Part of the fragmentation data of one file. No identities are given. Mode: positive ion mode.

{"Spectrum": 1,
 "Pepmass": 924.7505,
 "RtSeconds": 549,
 "mz_values": [239.064, 257.074, 396.990, 613.065, 631.075],
 "intensity_values": [6, 100, 44, 4, 18]}

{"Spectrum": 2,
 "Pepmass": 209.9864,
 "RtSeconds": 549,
 "mz_values": [110.071, 111.068, 111.074, 116.972, 131.995, 152.081, 153.063, 153.085, 156.077, 157.080, 157.974, 175.985, 181.080, 182.042, 199.001, 199.050, 199.069, 199.091, 199.107, 199.180],
 "intensity_values": [10, 7, 16, 17, 15, 4, 3, 18, 4, 14, 15, 100, 8, 9, 19, 6, 35, 22, 11, 12]}

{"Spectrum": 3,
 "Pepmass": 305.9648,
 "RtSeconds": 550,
 "mz_values": [152.032, 239.063, 257.074, 285.069],
 "intensity_values": [4, 4, 23, 100]}

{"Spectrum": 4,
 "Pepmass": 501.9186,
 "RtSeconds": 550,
 "mz_values": [141.993, 144.009, 152.032, 177.063, 221.053, 239.063, 253.025, 263.013, 347.034, 374.044, 392.055],
 "intensity_values": [9, 4, 7, 4, 21, 4, 6, 100, 6, 12, 28]}

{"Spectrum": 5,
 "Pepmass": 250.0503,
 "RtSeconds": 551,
 "mz_values": [112.076, 142.086, 204.123, 214.107, 232.097, 232.118, 232.146],
 "intensity_values": [24, 23, 4, 15, 4, 100, 4]}

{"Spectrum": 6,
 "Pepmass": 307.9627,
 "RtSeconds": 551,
 "mz_values": [77.065, 94.989, 109.939, 116.992, 132.003, 132.108, 148.964, 150.960, 153.081, 163.975, 165.971, 165.991, 167.987, 177.949, 186.148, 199.959, 272.282, 286.836, 286.990, 299.881],
 "intensity_values": [5, 4, 4, 6, 9, 5, 22, 11, 5, 34, 30, 11, 21, 4, 4, 52, 5, 6, 100, 4]}

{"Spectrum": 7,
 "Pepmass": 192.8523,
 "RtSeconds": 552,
 "mz_values": [86.096, 125.000, 184.074],
 "intensity_values": [22, 12, 100]}

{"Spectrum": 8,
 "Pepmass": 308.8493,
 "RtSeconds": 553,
 "mz_values": [242.113, 287.171],
 "intensity_values": [14, 100]}

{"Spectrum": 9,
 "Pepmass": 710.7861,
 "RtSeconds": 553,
 "mz_values": [324.107, 325.115, 518.189],
 "intensity_values": [100, 3, 5]}

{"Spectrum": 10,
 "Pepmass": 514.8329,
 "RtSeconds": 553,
 "mz_values": [199.990, 220.066, 354.062, 397.067],
 "intensity_values": [100, 73, 44, 18]}

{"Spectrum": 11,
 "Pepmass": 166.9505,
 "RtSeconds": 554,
 "mz_values": [115.032, 120.011, 161.038, 161.100],
 "intensity_values": [5, 5, 10, 100]}

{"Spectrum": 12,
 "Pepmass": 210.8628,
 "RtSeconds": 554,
 "mz_values": [199.991, 200.041],
 "intensity_values": [100, 32]}

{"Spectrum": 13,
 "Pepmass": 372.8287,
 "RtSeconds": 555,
 "mz_values": [225.054, 243.065, 261.075, 266.080, 269.044, 287.054, 305.065, 310.070, 328.081],
 "intensity_values": [9, 26, 15, 3, 11, 100, 96, 5, 14]}

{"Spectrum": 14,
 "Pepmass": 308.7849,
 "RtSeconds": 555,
 "mz_values": [123.053, 151.048, 152.032, 169.058, 242.079, 270.073, 287.100],
 "intensity_values": [9, 3, 6, 5, 3, 20, 100]}

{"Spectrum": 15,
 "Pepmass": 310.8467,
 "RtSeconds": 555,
 "mz_values": [120.966, 209.073, 253.017, 271.028, 289.038],
 "intensity_values": [17, 3, 23, 22, 100]}

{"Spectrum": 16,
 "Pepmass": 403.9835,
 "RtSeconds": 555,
 "mz_values": [225.054, 233.042, 243.065, 260.123, 261.075, 269.043, 287.054, 305.027, 305.065, 328.080, 331.044, 349.016, 349.053, 372.071],
 "intensity_values": [9, 4, 24, 6, 10, 9, 67, 9, 70, 9, 100, 10, 13, 5]}

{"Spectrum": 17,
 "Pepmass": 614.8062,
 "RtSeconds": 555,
 "mz_values": [353.026, 371.037, 375.008, 472.976],
 "intensity_values": [96, 11, 100, 12]}

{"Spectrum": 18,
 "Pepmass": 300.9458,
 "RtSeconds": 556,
 "mz_values": [199.991],
 "intensity_values": [100]}

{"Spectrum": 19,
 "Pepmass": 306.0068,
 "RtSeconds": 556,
 "mz_values": [198.032, 226.026, 285.039, 285.100],
 "intensity_values": [32, 100, 20, 64]}

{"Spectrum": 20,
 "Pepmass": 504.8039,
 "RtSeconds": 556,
 "mz_values": [353.026, 358.038, 371.037, 376.048, 394.058],
 "intensity_values": [100, 13, 9, 20, 22]}

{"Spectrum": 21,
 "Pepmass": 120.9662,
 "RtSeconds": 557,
 "mz_values": [118.086],
 "intensity_values": [100]}

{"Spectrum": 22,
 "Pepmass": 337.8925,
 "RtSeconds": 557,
 "mz_values": [177.061, 220.066],
 "intensity_values": [6, 100]}

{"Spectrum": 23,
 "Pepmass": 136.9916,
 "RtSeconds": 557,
 "mz_values": [75.026, 77.005, 85.011, 85.028, 87.026, 105.000, 105.037, 133.032],
 "intensity_values": [4, 4, 7, 13, 100, 5, 5, 50]}

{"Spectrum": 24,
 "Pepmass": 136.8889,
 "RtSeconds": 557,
 "mz_values": [86.096],
 "intensity_values": [100]}

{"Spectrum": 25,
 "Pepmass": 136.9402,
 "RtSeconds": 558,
 "mz_values": [86.096],
 "intensity_values": [100]}

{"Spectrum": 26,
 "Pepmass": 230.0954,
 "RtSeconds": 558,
 "mz_values": [214.056],
 "intensity_values": [100]}

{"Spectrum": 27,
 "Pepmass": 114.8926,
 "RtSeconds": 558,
 "mz_values": [112.050, 112.076, 112.095],
 "intensity_values": [4, 20, 100]}

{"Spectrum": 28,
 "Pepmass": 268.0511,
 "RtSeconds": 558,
 "mz_values": [141.048, 143.031, 199.108, 200.121, 203.053, 244.078, 244.111],
 "intensity_values": [100, 4, 14, 84, 11, 14, 14]}

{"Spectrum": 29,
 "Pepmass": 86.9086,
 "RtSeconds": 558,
 "mz_values": [86.060, 86.096],
 "intensity_values": [100, 2]}

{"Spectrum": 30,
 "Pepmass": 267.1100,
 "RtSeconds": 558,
 "mz_values": [76.039, 140.098, 150.107, 151.113, 168.093, 197.119, 225.114, 243.124],
 "intensity_values": [5, 58, 5, 3, 78, 29, 23, 100]}
